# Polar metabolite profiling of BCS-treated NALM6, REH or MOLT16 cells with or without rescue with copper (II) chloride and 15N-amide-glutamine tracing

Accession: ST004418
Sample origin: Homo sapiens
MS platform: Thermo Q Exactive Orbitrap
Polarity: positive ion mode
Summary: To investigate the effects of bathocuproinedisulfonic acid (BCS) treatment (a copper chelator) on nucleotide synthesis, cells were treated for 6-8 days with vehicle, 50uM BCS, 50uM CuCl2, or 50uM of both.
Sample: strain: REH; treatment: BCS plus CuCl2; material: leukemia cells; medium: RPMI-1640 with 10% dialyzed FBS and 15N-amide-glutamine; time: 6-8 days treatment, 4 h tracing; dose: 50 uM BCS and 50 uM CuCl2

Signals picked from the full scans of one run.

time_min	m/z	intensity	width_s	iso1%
11.20	328.086	1.0e5	19	-
11.20	155.034	9.8e4	9	-
11.20	229.034	9.2e4	10	-
11.20	567.968	8.9e4	16	-
11.22	277.066	3.3e5	31	-
11.22	759.969	2.7e5	21	-
11.22	249.108	2.6e5	6	-
11.22	305.049	1.4e5	22	-
11.22	287.039	1.4e5	18	-
11.22	262.055	1.2e5	34	-
11.22	260.196	1.2e5	18	-
11.22	251.068	8.6e4	53	-
11.22	178.159	8.4e4	68	-
11.25	246.984	7.6e5	43	-
11.25	176.056	9.9e4	21	-
11.25	364.065	8.6e4	12	-
11.25	281.098	7.5e4	25	-
11.25	311.053	6.8e4	16	-
11.27	387.063	3.3e5	64	-
11.27	303.046	2.6e5	15	-
11.27	350.062	1.7e5	15	-
11.27	234.041	1.5e5	46	-
11.27	176.038	1.3e5	13	-
11.27	245.040	8.8e4	7	-
11.29	335.071	4.5e5	15	16
11.29	251.087	3.4e5	22	-
11.29	317.060	1.8e5	21	-
11.29	261.036	1.2e5	15	-
11.29	438.123	9.1e4	21	-
11.29	381.081	8.2e4	15	-
11.29	153.066	6.9e4	13	-
11.32	206.114	3.1e5	30	-
11.32	280.065	2.6e5	29	-
11.32	127.039	7.6e4	13	-
11.34	382.077	2.9e5	24	-
11.34	134.045	2.7e5	19	-
11.34	243.026	2.1e5	12	-
11.34	178.048	2.0e5	12	-
11.34	377.165	1.1e5	129	-
11.34	137.065	8.3e4	44	-
11.37	363.066	2.2e5	19	-
11.37	155.082	1.7e5	36	-
11.37	200.030	1.4e5	12	-
11.37	199.035	1.1e5	12	-
11.37	163.072	1.1e5	77	-
11.37	469.000	1.0e5	28	-
11.37	446.021	8.6e4	34	-
11.37	132.102	7.2e4	31	-
11.37	209.003	6.7e4	9	-
11.39	447.018	3.9e5	40	-
11.39	308.060	2.0e5	31	-
11.39	319.112	1.9e5	18	-
11.39	462.992	1.9e5	36	-
11.39	211.035	1.7e5	12	-
11.39	181.025	1.6e5	12	-
11.42	391.043	4.6e5	15	18
11.42	269.037	3.4e5	12	-
11.42	395.997	1.3e5	18	-
11.42	330.042	1.1e5	19	-
11.42	408.006	9.2e4	43	-
11.42	412.961	8.4e4	21	-
11.42	243.072	7.8e4	10	-
11.44	360.112	3.6e5	13	-
11.44	205.082	1.0e5	13	-
11.44	243.049	9.6e4	16	-
11.44	362.118	8.0e4	12	-
11.44	461.015	7.2e4	25	-
11.44	338.341	6.8e4	248	-
11.47	365.068	4.3e5	16	-
11.47	482.996	2.0e5	31	-
11.47	307.065	2.0e5	16	-
11.47	470.113	1.4e5	53	-
11.47	381.041	1.1e5	15	-
11.47	375.052	9.8e4	31	-
11.49	242.641	5.1e5	15	21
11.49	363.150	9.7e4	9	-
11.49	287.086	9.7e4	18	-
11.49	484.276	7.6e4	13	-
11.52	207.061	5.6e5	55	-
11.52	350.154	4.1e5	12	15
11.52	343.052	2.9e5	12	-
11.52	202.035	2.4e5	15	-
11.52	329.045	2.0e5	52	-
11.52	441.078	1.2e5	37	-
11.52	268.966	9.3e4	34	-
11.52	167.045	7.6e4	16	-
11.54	187.001	8.6e4	13	-
11.57	183.040	1.1e5	33	-
11.57	475.068	1.1e5	15	-
11.57	196.983	9.1e4	30	-
11.57	646.132	8.4e4	13	-
11.57	290.145	6.9e4	10	-
11.57	692.100	6.7e4	10	-
11.59	271.053	2.0e5	36	-
11.59	209.049	1.7e5	59	-
11.59	446.034	1.4e5	27	-
11.59	512.047	1.1e5	18	-
11.59	513.120	9.6e4	55	-
11.59	518.076	7.1e4	27	-
11.62	189.051	7.6e5	43	-
